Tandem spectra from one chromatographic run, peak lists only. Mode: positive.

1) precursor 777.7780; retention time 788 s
777.777 ; intensité 100
775.811 ; intensité 2
772.413 ; intensité 2
210.120 ; intensité 2
772.040 ; intensité 2
679.223 ; intensité 2
775.072 ; intensité 2
750.331 ; intensité 2
772.487 ; intensité 2
775.401 ; intensité 2
740.655 ; intensité 2
739.495 ; intensité 2
774.809 ; intensité 2
348.701 ; intensité 2
735.217 ; intensité 2
770.681 ; intensité 1
776.114 ; intensité 1
775.925 ; intensité 1

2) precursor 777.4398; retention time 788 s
777.444 ; intensité 100
775.226 ; intensité 4
772.741 ; intensité 2
775.914 ; intensité 2
774.771 ; intensité 2
772.880 ; intensité 2
774.629 ; intensité 2
744.140 ; intensité 2
771.813 ; intensité 2
709.018 ; intensité 2
761.731 ; intensité 1
774.413 ; intensité 1
664.724 ; intensité 1
736.432 ; intensité 1
774.462 ; intensité 1
728.689 ; intensité 1
756.790 ; intensité 1
755.753 ; intensité 1

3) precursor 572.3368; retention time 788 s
572.337 ; intensité 100
258.150 ; intensité 3
561.231 ; intensité 2
550.295 ; intensité 2
221.138 ; intensité 2
257.814 ; intensité 2
567.847 ; intensité 2
364.210 ; intensité 2
89.058 ; intensité 2
397.240 ; intensité 2
430.251 ; intensité 2
463.283 ; intensité 2
535.655 ; intensité 2
301.841 ; intensité 2
536.659 ; intensité 2
265.165 ; intensité 2
559.732 ; intensité 1
375.233 ; intensité 1

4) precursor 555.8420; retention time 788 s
555.839 ; intensité 100
177.114 ; intensité 4
265.167 ; intensité 2
243.153 ; intensité 2
323.867 ; intensité 2
353.217 ; intensité 2
278.165 ; intensité 2
515.323 ; intensité 2
455.950 ; intensité 2
222.146 ; intensité 2
102.071 ; intensité 2
73.029 ; intensité 1
309.186 ; intensité 1
417.459 ; intensité 1
280.167 ; intensité 1
420.255 ; intensité 1
518.301 ; intensité 1
538.339 ; intensité 1

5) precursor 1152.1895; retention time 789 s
1152.190 ; intensité 100
1150.021 ; intensité 2
1067.395 ; intensité 1
1147.124 ; intensité 1

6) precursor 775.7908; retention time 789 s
775.789 ; intensité 100
773.691 ; intensité 6
773.809 ; intensité 5
773.577 ; intensité 5
771.153 ; intensité 5
772.494 ; intensité 2
741.276 ; intensité 2
770.407 ; intensité 2
768.577 ; intensité 2
712.548 ; intensité 2
579.644 ; intensité 2
748.341 ; intensité 2
772.995 ; intensité 2
766.616 ; intensité 2
622.643 ; intensité 2
770.449 ; intensité 2
626.504 ; intensité 1
756.135 ; intensité 1

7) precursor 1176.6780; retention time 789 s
1176.677 ; intensité 100
1173.029 ; intensité 3
1174.937 ; intensité 2
1172.943 ; intensité 2
1170.479 ; intensité 2
1170.993 ; intensité 1
1154.103 ; intensité 1
1048.475 ; intensité 1

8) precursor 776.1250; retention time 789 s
776.127 ; intensité 100
773.875 ; intensité 3
774.606 ; intensité 3
772.945 ; intensité 3
774.301 ; intensité 3
773.657 ; intensité 3
772.813 ; intensité 3
771.130 ; intensité 3
682.232 ; intensité 3
770.910 ; intensité 3
769.877 ; intensité 2
773.520 ; intensité 2
763.685 ; intensité 2
768.793 ; intensité 2
288.183 ; intensité 2
770.119 ; intensité 2
770.775 ; intensité 2
744.438 ; intensité 2

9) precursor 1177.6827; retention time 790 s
1177.683 ; intensité 100
974.506 ; intensité 2
1167.086 ; intensité 2
1163.469 ; intensité 2
1174.394 ; intensité 2
1176.116 ; intensité 1
923.768 ; intensité 1
1174.228 ; intensité 1
1173.871 ; intensité 1

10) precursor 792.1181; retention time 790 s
792.119 ; intensité 100
787.096 ; intensité 3
789.672 ; intensité 3
788.841 ; intensité 2
688.075 ; intensité 2
789.825 ; intensité 2
632.201 ; intensité 2
788.679 ; intensité 2
788.209 ; intensité 1
705.364 ; intensité 1
771.444 ; intensité 1
743.870 ; intensité 1
787.903 ; intensité 1
684.363 ; intensité 1
413.752 ; intensité 1
637.730 ; intensité 1
776.403 ; intensité 1
728.248 ; intensité 1

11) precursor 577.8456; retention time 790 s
577.847 ; intensité 100
500.304 ; intensité 3
324.204 ; intensité 3
562.826 ; intensité 3
545.006 ; intensité 3
279.840 ; intensité 3
124.081 ; intensité 2
567.567 ; intensité 2
265.164 ; intensité 2
470.953 ; intensité 2
177.117 ; intensité 2
492.483 ; intensité 2
243.157 ; intensité 2
279.818 ; intensité 2
572.007 ; intensité 2
570.809 ; intensité 2
571.091 ; intensité 1
573.344 ; intensité 1

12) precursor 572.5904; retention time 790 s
572.593 ; intensité 100
133.086 ; intensité 5
221.139 ; intensité 3
369.712 ; intensité 3
390.226 ; intensité 3
375.222 ; intensité 3
567.849 ; intensité 3
507.303 ; intensité 2
404.901 ; intensité 2
243.140 ; intensité 2
276.162 ; intensité 2
537.325 ; intensité 2
560.281 ; intensité 2
570.255 ; intensité 2
560.043 ; intensité 1
503.318 ; intensité 1
272.825 ; intensité 1
434.249 ; intensité 1

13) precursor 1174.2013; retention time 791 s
1174.201 ; intensité 100
870.684 ; intensité 3
1116.278 ; intensité 2
1170.765 ; intensité 1
1147.616 ; intensité 1
1167.851 ; intensité 1
1172.099 ; intensité 1
624.206 ; intensité 1

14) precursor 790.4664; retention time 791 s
790.466 ; intensité 100
788.834 ; intensité 7
788.754 ; intensité 6
788.939 ; intensité 5
787.855 ; intensité 4
787.974 ; intensité 3
787.432 ; intensité 3
786.783 ; intensité 3
786.007 ; intensité 3
717.906 ; intensité 3
788.548 ; intensité 3
787.808 ; intensité 3
536.774 ; intensité 3
786.664 ; intensité 3
784.134 ; intensité 2
775.596 ; intensité 2
770.453 ; intensité 2
276.153 ; intensité 2

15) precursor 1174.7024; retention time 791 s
1174.703 ; intensité 100
1172.792 ; intensité 3
1173.161 ; intensité 3
1153.480 ; intensité 2
1058.127 ; intensité 2
1171.055 ; intensité 2
1169.856 ; intensité 2
1168.369 ; intensité 2
177.115 ; intensité 2
1171.853 ; intensité 2
1167.714 ; intensité 2
143.162 ; intensité 1
1170.643 ; intensité 1
73.066 ; intensité 1
1162.912 ; intensité 1
266.166 ; intensité 1
1157.648 ; intensité 1
1081.254 ; intensité 1

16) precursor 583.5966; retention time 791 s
583.598 ; intensité 100
536.641 ; intensité 4
579.671 ; intensité 3
102.070 ; intensité 3
502.282 ; intensité 3
243.152 ; intensité 3
361.217 ; intensité 3
309.191 ; intensité 3
567.935 ; intensité 2
411.926 ; intensité 2
512.941 ; intensité 2
324.185 ; intensité 2
579.556 ; intensité 2
566.663 ; intensité 2
572.332 ; intensité 2
568.594 ; intensité 2
177.113 ; intensité 2
199.128 ; intensité 2

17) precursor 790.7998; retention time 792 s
790.802 ; intensité 100
788.499 ; intensité 5
785.360 ; intensité 5
788.299 ; intensité 3
787.794 ; intensité 3
789.127 ; intensité 3
758.709 ; intensité 3
777.218 ; intensité 3
781.183 ; intensité 3
785.682 ; intensité 3
762.331 ; intensité 3
746.496 ; intensité 3
787.492 ; intensité 2
470.279 ; intensité 2
776.835 ; intensité 2
785.079 ; intensité 2
754.397 ; intensité 2
785.117 ; intensité 2

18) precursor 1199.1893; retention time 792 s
1199.191 ; intensité 100
1196.708 ; intensité 3
1194.984 ; intensité 2
1196.374 ; intensité 2
1191.350 ; intensité 2
975.891 ; intensité 2
1194.849 ; intensité 2
1048.428 ; intensité 1
1194.392 ; intensité 1
1197.581 ; intensité 1
162.100 ; intensité 1
1175.622 ; intensité 1
1191.141 ; intensité 1
1196.916 ; intensité 1
1197.645 ; intensité 1

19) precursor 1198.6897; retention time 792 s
1198.694 ; intensité 100
1196.850 ; intensité 2
1191.847 ; intensité 1
1196.035 ; intensité 1
1156.208 ; intensité 1
1195.286 ; intensité 1
1075.356 ; intensité 1
1189.703 ; intensité 1
1197.010 ; intensité 1
1194.185 ; intensité 1
1179.965 ; intensité 1
1184.703 ; intensité 1

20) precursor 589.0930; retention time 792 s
589.098 ; intensité 100
144.078 ; intensité 5
265.166 ; intensité 3
177.111 ; intensité 3
430.524 ; intensité 3
485.304 ; intensité 2
441.776 ; intensité 2
375.462 ; intensité 2
514.992 ; intensité 2
221.143 ; intensité 2
323.855 ; intensité 2
243.168 ; intensité 2
419.261 ; intensité 2
221.109 ; intensité 1
360.857 ; intensité 1
562.708 ; intensité 1
213.790 ; intensité 1
500.299 ; intensité 1

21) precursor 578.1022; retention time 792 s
578.102 ; intensité 100
177.115 ; intensité 3
265.157 ; intensité 3
279.838 ; intensité 3
89.060 ; intensité 3
520.458 ; intensité 3
323.849 ; intensité 2
575.111 ; intensité 2
546.471 ; intensité 2
571.136 ; intensité 2
243.166 ; intensité 2
243.147 ; intensité 2
287.180 ; intensité 2
221.141 ; intensité 2
199.127 ; intensité 2
144.079 ; intensité 2
545.006 ; intensité 1
507.293 ; intensité 1

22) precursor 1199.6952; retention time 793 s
1199.695 ; intensité 100
1197.307 ; intensité 2
1195.722 ; intensité 2
1180.961 ; intensité 1
700.124 ; intensité 1
624.729 ; intensité 1
1197.739 ; intensité 1

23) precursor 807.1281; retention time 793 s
807.128 ; intensité 100
803.908 ; intensité 2
805.323 ; intensité 2
805.416 ; intensité 2
801.168 ; intensité 2
803.758 ; intensité 2
764.860 ; intensité 2
767.522 ; intensité 2
801.740 ; intensité 2
804.253 ; intensité 2
805.004 ; intensité 2
795.746 ; intensité 2
798.569 ; intensité 2
727.549 ; intensité 2
735.721 ; intensité 1
682.048 ; intensité 1
804.733 ; intensité 1
745.990 ; intensité 1

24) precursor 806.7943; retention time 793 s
806.794 ; intensité 100
804.812 ; intensité 3
804.873 ; intensité 3
802.529 ; intensité 2
803.352 ; intensité 2
804.607 ; intensité 2
803.120 ; intensité 2
804.417 ; intensité 2
793.258 ; intensité 2
785.662 ; intensité 2
802.913 ; intensité 2
803.901 ; intensité 2
801.843 ; intensité 2
802.448 ; intensité 1
770.454 ; intensité 1
801.332 ; intensité 1
805.105 ; intensité 1
804.235 ; intensité 1

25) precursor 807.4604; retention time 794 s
807.463 ; intensité 100
804.780 ; intensité 10
805.361 ; intensité 5
805.461 ; intensité 4
803.868 ; intensité 3
804.373 ; intensité 3
803.808 ; intensité 3
800.060 ; intensité 3
786.811 ; intensité 3
801.969 ; intensité 3
791.421 ; intensité 3
805.955 ; intensité 3
762.340 ; intensité 3
805.250 ; intensité 3
737.108 ; intensité 2
743.450 ; intensité 2
792.089 ; intensité 2
734.687 ; intensité 2

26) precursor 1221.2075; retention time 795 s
1221.206 ; intensité 100
1131.529 ; intensité 3
1217.718 ; intensité 3
1214.552 ; intensité 1
926.556 ; intensité 1
733.708 ; intensité 1
1218.490 ; intensité 1
1216.392 ; intensité 1
1016.813 ; intensité 1
1218.889 ; intensité 1
1215.741 ; intensité 1
1092.139 ; intensité 1
1217.579 ; intensité 1
1206.287 ; intensité 1

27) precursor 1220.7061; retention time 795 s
1220.704 ; intensité 100
1216.047 ; intensité 2
1213.354 ; intensité 2
1217.620 ; intensité 2
1179.961 ; intensité 2
1218.990 ; intensité 2
1061.440 ; intensité 1
581.821 ; intensité 1
1075.333 ; intensité 1
742.523 ; intensité 1

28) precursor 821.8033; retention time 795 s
821.804 ; intensité 100
799.004 ; intensité 3
817.259 ; intensité 3
819.425 ; intensité 3
793.938 ; intensité 3
754.625 ; intensité 3
798.882 ; intensité 3
817.650 ; intensité 3
810.548 ; intensité 3
819.728 ; intensité 3
817.125 ; intensité 3
801.170 ; intensité 3
816.917 ; intensité 3
803.720 ; intensité 3
818.838 ; intensité 2
812.400 ; intensité 2
448.165 ; intensité 2
537.592 ; intensité 2

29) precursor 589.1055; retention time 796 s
589.110 ; intensité 100
133.085 ; intensité 4
243.157 ; intensité 4
287.177 ; intensité 3
352.208 ; intensité 3
331.206 ; intensité 2
203.127 ; intensité 2
580.731 ; intensité 2
559.281 ; intensité 2
323.871 ; intensité 2
441.273 ; intensité 2
146.093 ; intensité 2
221.146 ; intensité 2
427.256 ; intensité 2
573.337 ; intensité 2
574.026 ; intensité 1
360.876 ; intensité 1
435.849 ; intensité 1

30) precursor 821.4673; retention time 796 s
821.469 ; intensité 100
818.825 ; intensité 5
812.058 ; intensité 5
818.889 ; intensité 4
816.471 ; intensité 4
818.204 ; intensité 4
819.955 ; intensité 4
818.308 ; intensité 3
819.795 ; intensité 3
817.670 ; intensité 3
819.073 ; intensité 3
746.671 ; intensité 3
802.485 ; intensité 3
817.329 ; intensité 3
784.297 ; intensité 3
815.643 ; intensité 3
816.873 ; intensité 3
788.205 ; intensité 3

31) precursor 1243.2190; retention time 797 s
1243.220 ; intensité 100
1237.090 ; intensité 3
1241.457 ; intensité 3
1202.080 ; intensité 3
735.336 ; intensité 2
1238.790 ; intensité 2
1226.015 ; intensité 1
1178.600 ; intensité 1
1234.493 ; intensité 1
1230.589 ; intensité 1
1228.699 ; intensité 1
1204.014 ; intensité 1
274.940 ; intensité 1
1047.458 ; intensité 1
1210.599 ; intensité 1

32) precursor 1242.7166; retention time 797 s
1242.718 ; intensité 100
1239.980 ; intensité 3
1240.798 ; intensité 2
1238.900 ; intensité 2
1236.267 ; intensité 2
1214.582 ; intensité 1
1227.325 ; intensité 1
1236.875 ; intensité 1
1239.322 ; intensité 1
1240.360 ; intensité 1
1240.423 ; intensité 1
1239.578 ; intensité 1

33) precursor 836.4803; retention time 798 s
836.478 ; intensité 100
834.013 ; intensité 5
832.205 ; intensité 5
833.331 ; intensité 5
834.685 ; intensité 4
831.782 ; intensité 4
834.516 ; intensité 4
831.731 ; intensité 4
834.628 ; intensité 3
834.828 ; intensité 3
830.058 ; intensité 3
833.704 ; intensité 3
829.603 ; intensité 3
779.782 ; intensité 3
711.141 ; intensité 3
829.077 ; intensité 3
795.608 ; intensité 3
831.648 ; intensité 3

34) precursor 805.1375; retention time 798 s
805.142 ; intensité 100
801.287 ; intensité 11
802.692 ; intensité 8
803.471 ; intensité 8
803.589 ; intensité 7
803.529 ; intensité 7
802.846 ; intensité 7
802.348 ; intensité 6
802.639 ; intensité 6
803.425 ; intensité 6
799.740 ; intensité 6
799.911 ; intensité 6
755.719 ; intensité 6
797.726 ; intensité 6
794.805 ; intensité 6
707.739 ; intensité 6
799.568 ; intensité 6
717.422 ; intensité 6

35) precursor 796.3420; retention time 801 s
796.341 ; intensité 100
409.165 ; intensité 27
410.168 ; intensité 19
794.812 ; intensité 6
741.302 ; intensité 3
791.840 ; intensité 3
794.728 ; intensité 3
793.482 ; intensité 3
779.017 ; intensité 3
792.585 ; intensité 3
753.644 ; intensité 2
187.142 ; intensité 2
760.138 ; intensité 1
608.284 ; intensité 1

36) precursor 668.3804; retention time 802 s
668.381 ; intensité 100
409.163 ; intensité 86
282.203 ; intensité 9
665.056 ; intensité 6
622.877 ; intensité 6
663.464 ; intensité 6
664.208 ; intensité 6
640.963 ; intensité 6
55.054 ; intensité 5
357.207 ; intensité 4

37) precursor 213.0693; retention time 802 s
213.069 ; intensité 100
153.040 ; intensité 20
93.070 ; intensité 5
191.053 ; intensité 4
121.066 ; intensité 4
140.987 ; intensité 4
131.026 ; intensité 3
110.976 ; intensité 3
125.994 ; intensité 2
105.069 ; intensité 2
181.007 ; intensité 1
180.957 ; intensité 1

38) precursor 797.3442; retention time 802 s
797.345 ; intensité 100
410.169 ; intensité 23
409.165 ; intensité 15
411.168 ; intensité 9
795.045 ; intensité 5
794.069 ; intensité 5
783.610 ; intensité 5
760.376 ; intensité 5
778.106 ; intensité 5
795.555 ; intensité 5
794.453 ; intensité 5
795.725 ; intensité 5
792.478 ; intensité 5
790.616 ; intensité 5
785.610 ; intensité 5
795.007 ; intensité 4
795.157 ; intensité 3
792.178 ; intensité 2

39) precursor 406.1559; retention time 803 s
406.157 ; intensité 100
389.188 ; intensité 13
346.125 ; intensité 2
286.098 ; intensité 1
106.075 ; intensité 1
360.212 ; intensité 1
269.128 ; intensité 1
265.096 ; intensité 1
122.063 ; intensité 1

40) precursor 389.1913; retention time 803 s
389.189 ; intensité 100
105.071 ; intensité 17
106.073 ; intensité 14
233.077 ; intensité 5
283.103 ; intensité 4
309.695 ; intensité 3
269.129 ; intensité 2
238.998 ; intensité 2
321.087 ; intensité 2
107.074 ; intensité 1
357.953 ; intensité 1
214.811 ; intensité 1

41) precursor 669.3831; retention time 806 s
669.384 ; intensité 100
665.842 ; intensité 42
667.569 ; intensité 38
409.166 ; intensité 38
666.050 ; intensité 35
410.167 ; intensité 35
665.882 ; intensité 33
665.942 ; intensité 32
666.132 ; intensité 27
666.385 ; intensité 23
665.437 ; intensité 22
666.538 ; intensité 22
667.209 ; intensité 21
581.903 ; intensité 21
663.166 ; intensité 20
664.152 ; intensité 20
665.063 ; intensité 20
648.949 ; intensité 20

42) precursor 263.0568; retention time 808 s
263.058 ; intensité 100
247.051 ; intensité 4
186.926 ; intensité 3
230.981 ; intensité 3
247.109 ; intensité 3
231.000 ; intensité 2
231.063 ; intensité 2
230.897 ; intensité 2
230.964 ; intensité 1

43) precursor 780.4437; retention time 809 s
780.445 ; intensité 100
778.206 ; intensité 25
778.755 ; intensité 14
777.892 ; intensité 12
777.929 ; intensité 11
777.752 ; intensité 9
778.571 ; intensité 8
778.689 ; intensité 8
768.962 ; intensité 8
778.020 ; intensité 7
760.566 ; intensité 7
778.904 ; intensité 7
776.858 ; intensité 6
776.729 ; intensité 6
778.130 ; intensité 6
767.087 ; intensité 6
778.454 ; intensité 6
773.691 ; intensité 6

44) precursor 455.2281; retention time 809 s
455.229 ; intensité 100
451.259 ; intensité 5
449.735 ; intensité 5
133.084 ; intensité 4
376.741 ; intensité 3
423.225 ; intensité 3
448.534 ; intensité 3
287.162 ; intensité 2
436.831 ; intensité 2
221.138 ; intensité 2
180.957 ; intensité 2
423.006 ; intensité 1
425.921 ; intensité 1
427.147 ; intensité 1

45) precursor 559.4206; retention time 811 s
559.421 ; intensité 100
243.149 ; intensité 2
547.713 ; intensité 2
555.349 ; intensité 1
265.157 ; intensité 1
89.061 ; intensité 1
543.291 ; intensité 1
73.065 ; intensité 1
231.122 ; intensité 1

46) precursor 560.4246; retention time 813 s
560.423 ; intensité 100
558.021 ; intensité 5
124.080 ; intensité 5
553.506 ; intensité 5
353.220 ; intensité 5
243.149 ; intensité 4
539.274 ; intensité 4
374.019 ; intensité 3
552.083 ; intensité 3
471.292 ; intensité 3
558.647 ; intensité 3
89.059 ; intensité 3
391.975 ; intensité 3
557.298 ; intensité 3
558.062 ; intensité 3
95.048 ; intensité 2
541.143 ; intensité 2
547.619 ; intensité 2

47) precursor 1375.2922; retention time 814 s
1375.302 ; intensité 100
1370.864 ; intensité 14
1366.913 ; intensité 11
1363.153 ; intensité 10
1373.147 ; intensité 10
1372.204 ; intensité 10
1177.133 ; intensité 10
1365.423 ; intensité 10
394.739 ; intensité 8
1372.689 ; intensité 7
1373.236 ; intensité 7
1368.039 ; intensité 7
1371.699 ; intensité 5
1371.570 ; intensité 4
1371.091 ; intensité 3
1334.083 ; intensité 3
1373.693 ; intensité 3
1371.796 ; intensité 3

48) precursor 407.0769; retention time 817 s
407.075 ; intensité 100
222.142 ; intensité 4
133.086 ; intensité 2
357.129 ; intensité 2
166.068 ; intensité 2
345.166 ; intensité 2
85.100 ; intensité 1
374.953 ; intensité 1
389.125 ; intensité 1

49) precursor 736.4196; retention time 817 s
736.418 ; intensité 100
733.898 ; intensité 12
733.170 ; intensité 11
734.520 ; intensité 11
731.695 ; intensité 9
734.384 ; intensité 8
732.680 ; intensité 7
732.342 ; intensité 7
732.098 ; intensité 6
732.227 ; intensité 6
731.978 ; intensité 6
720.273 ; intensité 6
631.752 ; intensité 6
726.275 ; intensité 6
729.854 ; intensité 6
724.208 ; intensité 6
695.787 ; intensité 6
733.554 ; intensité 6

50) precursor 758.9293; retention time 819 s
758.931 ; intensité 100
754.421 ; intensité 8
756.619 ; intensité 8
756.545 ; intensité 5
756.127 ; intensité 5
756.993 ; intensité 5
752.632 ; intensité 5
756.235 ; intensité 5
752.362 ; intensité 5
543.281 ; intensité 4
755.282 ; intensité 4
741.421 ; intensité 4
754.103 ; intensité 4
755.865 ; intensité 4
708.765 ; intensité 4
750.423 ; intensité 4
751.590 ; intensité 4
745.339 ; intensité 4

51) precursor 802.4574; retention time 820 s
802.458 ; intensité 100
797.536 ; intensité 11
799.091 ; intensité 8
800.648 ; intensité 8
798.587 ; intensité 8
800.566 ; intensité 7
799.512 ; intensité 7
799.954 ; intensité 7
799.200 ; intensité 5
799.606 ; intensité 5
799.269 ; intensité 5
775.575 ; intensité 5
794.278 ; intensité 5
800.412 ; intensité 4
796.155 ; intensité 4
788.026 ; intensité 4
800.766 ; intensité 4
793.203 ; intensité 4

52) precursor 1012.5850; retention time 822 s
1012.583 ; intensité 100
1010.731 ; intensité 10
1010.570 ; intensité 9
1010.325 ; intensité 8
1003.504 ; intensité 7
1010.388 ; intensité 6
1010.191 ; intensité 6
1010.091 ; intensité 6
1009.756 ; intensité 5
1008.817 ; intensité 5
1010.812 ; intensité 5
1010.145 ; intensité 5
1004.881 ; intensité 5
1007.124 ; intensité 5
1010.048 ; intensité 5
968.625 ; intensité 5
1004.689 ; intensité 5
935.445 ; intensité 5

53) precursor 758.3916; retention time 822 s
756.496 ; intensité 100
756.316 ; intensité 94
755.494 ; intensité 81
727.571 ; intensité 77
756.371 ; intensité 67
747.335 ; intensité 66
754.271 ; intensité 56
755.631 ; intensité 53
755.934 ; intensité 52
752.684 ; intensité 51
756.111 ; intensité 51
747.205 ; intensité 50
754.164 ; intensité 50
753.701 ; intensité 49
753.541 ; intensité 48
738.705 ; intensité 48
748.279 ; intensité 47
753.425 ; intensité 47

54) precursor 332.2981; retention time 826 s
282.261 ; intensité 100
332.299 ; intensité 90
256.263 ; intensité 11
114.074 ; intensité 6
265.914 ; intensité 4
274.273 ; intensité 4
102.092 ; intensité 4
120.087 ; intensité 4
186.111 ; intensité 4
300.270 ; intensité 4
278.037 ; intensité 4
89.057 ; intensité 4
254.925 ; intensité 3

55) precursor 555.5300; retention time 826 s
282.262 ; intensité 100
555.532 ; intensité 82
256.263 ; intensité 11
281.260 ; intensité 4
114.075 ; intensité 3
141.031 ; intensité 3
283.264 ; intensité 3

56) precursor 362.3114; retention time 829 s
300.291 ; intensité 100
256.265 ; intensité 83
344.298 ; intensité 44
282.258 ; intensité 19
257.276 ; intensité 12
70.063 ; intensité 12
326.286 ; intensité 10
146.119 ; intensité 6
114.072 ; intensité 6
102.092 ; intensité 6
163.144 ; intensité 6
88.078 ; intensité 4
85.100 ; intensité 4
283.263 ; intensité 3

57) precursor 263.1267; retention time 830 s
84.958 ; intensité 100
156.893 ; intensité 42
244.913 ; intensité 34
200.932 ; intensité 16
85.965 ; intensité 10
202.974 ; intensité 9
230.178 ; intensité 6

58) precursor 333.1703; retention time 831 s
333.167 ; intensité 100
222.127 ; intensité 15
283.267 ; intensité 13
268.867 ; intensité 11
256.996 ; intensité 10
265.113 ; intensité 7
197.087 ; intensité 7
301.929 ; intensité 7
301.168 ; intensité 7
324.898 ; intensité 6
299.164 ; intensité 6
167.002 ; intensité 5
279.024 ; intensité 5
250.869 ; intensité 5
269.167 ; intensité 5
181.082 ; intensité 5
103.993 ; intensité 4
263.024 ; intensité 4

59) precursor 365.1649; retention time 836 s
333.138 ; intensité 100
365.164 ; intensité 81
297.219 ; intensité 6
351.148 ; intensité 5
193.111 ; intensité 4
318.897 ; intensité 4
332.839 ; intensité 3

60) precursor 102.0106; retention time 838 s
102.009 ; intensité 100
69.984 ; intensité 45
58.042 ; intensité 12
68.981 ; intensité 6
56.005 ; intensité 3

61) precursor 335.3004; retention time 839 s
335.301 ; intensité 100
281.938 ; intensité 3
302.949 ; intensité 2
317.175 ; intensité 1
303.010 ; intensité 1
327.659 ; intensité 1
180.951 ; intensité 1
281.968 ; intensité 1
302.924 ; intensité 1
275.112 ; intensité 1
316.976 ; intensité 1

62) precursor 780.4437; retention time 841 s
780.442 ; intensité 100
778.387 ; intensité 8
770.180 ; intensité 7
776.495 ; intensité 6
777.175 ; intensité 5
777.333 ; intensité 5
776.585 ; intensité 5
777.086 ; intensité 5
773.017 ; intensité 5
778.800 ; intensité 5
772.231 ; intensité 5
772.868 ; intensité 5
737.739 ; intensité 5
776.962 ; intensité 5
775.487 ; intensité 5
776.395 ; intensité 5
772.724 ; intensité 5
741.004 ; intensité 5

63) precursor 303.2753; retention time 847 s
303.275 ; intensité 100
268.201 ; intensité 5
271.087 ; intensité 4
287.226 ; intensité 3
213.967 ; intensité 3
147.082 ; intensité 3
173.070 ; intensité 3
285.208 ; intensité 3
270.917 ; intensité 2
257.150 ; intensité 2
244.849 ; intensité 2
191.972 ; intensité 1
256.982 ; intensité 1
227.906 ; intensité 1
229.217 ; intensité 1

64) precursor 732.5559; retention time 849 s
732.557 ; intensité 100
729.298 ; intensité 6
716.847 ; intensité 6
723.066 ; intensité 6
689.639 ; intensité 6
727.803 ; intensité 6
730.469 ; intensité 5
727.626 ; intensité 5
730.116 ; intensité 5
719.740 ; intensité 5
728.663 ; intensité 5
697.409 ; intensité 5
89.057 ; intensité 5
651.548 ; intensité 5
725.598 ; intensité 5
724.089 ; intensité 5
728.409 ; intensité 5
691.730 ; intensité 4

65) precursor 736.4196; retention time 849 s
736.416 ; intensité 100
734.011 ; intensité 6
733.249 ; intensité 6
733.028 ; intensité 6
726.964 ; intensité 6
730.372 ; intensité 5
729.605 ; intensité 5
710.693 ; intensité 5
729.246 ; intensité 5
678.155 ; intensité 5
676.872 ; intensité 5
731.851 ; intensité 4
639.102 ; intensité 4
733.710 ; intensité 4
682.568 ; intensité 3
700.564 ; intensité 3
449.778 ; intensité 2
311.179 ; intensité 2

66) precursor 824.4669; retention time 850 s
824.467 ; intensité 100
819.125 ; intensité 6
817.907 ; intensité 6
820.529 ; intensité 5
817.835 ; intensité 5
809.904 ; intensité 5
817.786 ; intensité 5
818.278 ; intensité 5
820.852 ; intensité 5
760.879 ; intensité 4
822.031 ; intensité 4
822.250 ; intensité 4
815.963 ; intensité 4
812.449 ; intensité 3
815.302 ; intensité 3
822.788 ; intensité 3
815.065 ; intensité 2
193.122 ; intensité 2

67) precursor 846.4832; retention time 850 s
846.482 ; intensité 100
841.877 ; intensité 13
844.809 ; intensité 10
842.493 ; intensité 6
830.039 ; intensité 5
840.359 ; intensité 5
838.944 ; intensité 5
839.080 ; intensité 5
803.829 ; intensité 5
843.977 ; intensité 5
840.288 ; intensité 5
843.406 ; intensité 5
824.896 ; intensité 5
799.792 ; intensité 5
843.676 ; intensité 5
839.785 ; intensité 5
844.187 ; intensité 4
837.088 ; intensité 4

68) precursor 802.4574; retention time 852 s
802.454 ; intensité 100
799.565 ; intensité 8
770.985 ; intensité 5
796.403 ; intensité 5
800.764 ; intensité 5
795.522 ; intensité 5
771.475 ; intensité 5
793.021 ; intensité 4
800.582 ; intensité 4
710.574 ; intensité 4
631.015 ; intensité 3
783.558 ; intensité 3
394.205 ; intensité 3
754.821 ; intensité 3
779.147 ; intensité 3
799.289 ; intensité 3
798.030 ; intensité 3
799.055 ; intensité 3

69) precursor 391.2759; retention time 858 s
149.022 ; intensité 100
279.157 ; intensité 71
167.035 ; intensité 43
113.136 ; intensité 42
374.945 ; intensité 36
165.089 ; intensité 35
257.814 ; intensité 33
359.062 ; intensité 30
327.180 ; intensité 25
372.828 ; intensité 19
303.220 ; intensité 18
359.084 ; intensité 17
124.082 ; intensité 15
359.989 ; intensité 14
185.078 ; intensité 13
374.984 ; intensité 12
235.176 ; intensité 11
376.083 ; intensité 11

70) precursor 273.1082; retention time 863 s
273.107 ; intensité 100
265.148 ; intensité 15
240.942 ; intensité 12
133.087 ; intensité 10
160.976 ; intensité 9
211.135 ; intensité 8
241.030 ; intensité 7
240.978 ; intensité 4
199.131 ; intensité 3
181.990 ; intensité 3
157.010 ; intensité 1
265.191 ; intensité 1

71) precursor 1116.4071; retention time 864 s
1116.413 ; intensité 100
832.239 ; intensité 8
1103.820 ; intensité 7
1103.490 ; intensité 6
1025.046 ; intensité 4
1112.941 ; intensité 4
87.042 ; intensité 3
1098.335 ; intensité 3
705.976 ; intensité 2
1111.808 ; intensité 2
992.534 ; intensité 2
1112.489 ; intensité 1
1109.268 ; intensité 1
1109.846 ; intensité 1
1075.729 ; intensité 1
905.409 ; intensité 1
1112.647 ; intensité 1
1110.901 ; intensité 1

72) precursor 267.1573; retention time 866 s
81.069 ; intensité 100
216.950 ; intensité 93
98.982 ; intensité 87
77.037 ; intensité 63
188.966 ; intensité 63
235.166 ; intensité 56
262.082 ; intensité 40
60.956 ; intensité 35
203.182 ; intensité 33
135.078 ; intensité 30
69.033 ; intensité 25
153.037 ; intensité 23
157.895 ; intensité 23
249.138 ; intensité 20
234.873 ; intensité 20
200.004 ; intensité 14
217.126 ; intensité 13
69.044 ; intensité 8

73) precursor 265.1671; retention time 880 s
221.139 ; intensité 100
177.111 ; intensité 41
199.126 ; intensité 21
80.056 ; intensité 19
188.103 ; intensité 16
73.026 ; intensité 15
191.069 ; intensité 13
133.089 ; intensité 11
89.058 ; intensité 11
168.107 ; intensité 11
233.040 ; intensité 11
247.048 ; intensité 6
243.148 ; intensité 6
179.127 ; intensité 6
90.976 ; intensité 5
232.963 ; intensité 3

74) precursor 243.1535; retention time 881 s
243.153 ; intensité 100
199.127 ; intensité 88
80.053 ; intensité 49
155.097 ; intensité 47
177.111 ; intensité 38
87.045 ; intensité 33
210.949 ; intensité 32
213.790 ; intensité 32
137.094 ; intensité 31
221.137 ; intensité 16
175.096 ; intensité 15
133.086 ; intensité 12
162.088 ; intensité 9
210.911 ; intensité 6
210.983 ; intensité 5
168.107 ; intensité 5
199.179 ; intensité 3

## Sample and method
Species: Mus musculus
Instrument: 6545 Q-TOF LC/MS
Study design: Bronchoalveolar lavage fluid from mice with or without induced acute respiratory distress syndrome (ARDS) was profiled by untargeted metabolomics. ARDS mice were treated with engineered extracellular vesicles carrying IL10 or IL4, compared with LPS-only and sham groups and healthy controls.
This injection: treatment: LPS ARDS plus IL10 engineered EVs; latitude and longitude as deposited: 40.00 N, 83.02 W; health: ARDS model; extract: chloroform-methanol-water (1:3:1); material: bronchoalveolar lavage fluid
Title: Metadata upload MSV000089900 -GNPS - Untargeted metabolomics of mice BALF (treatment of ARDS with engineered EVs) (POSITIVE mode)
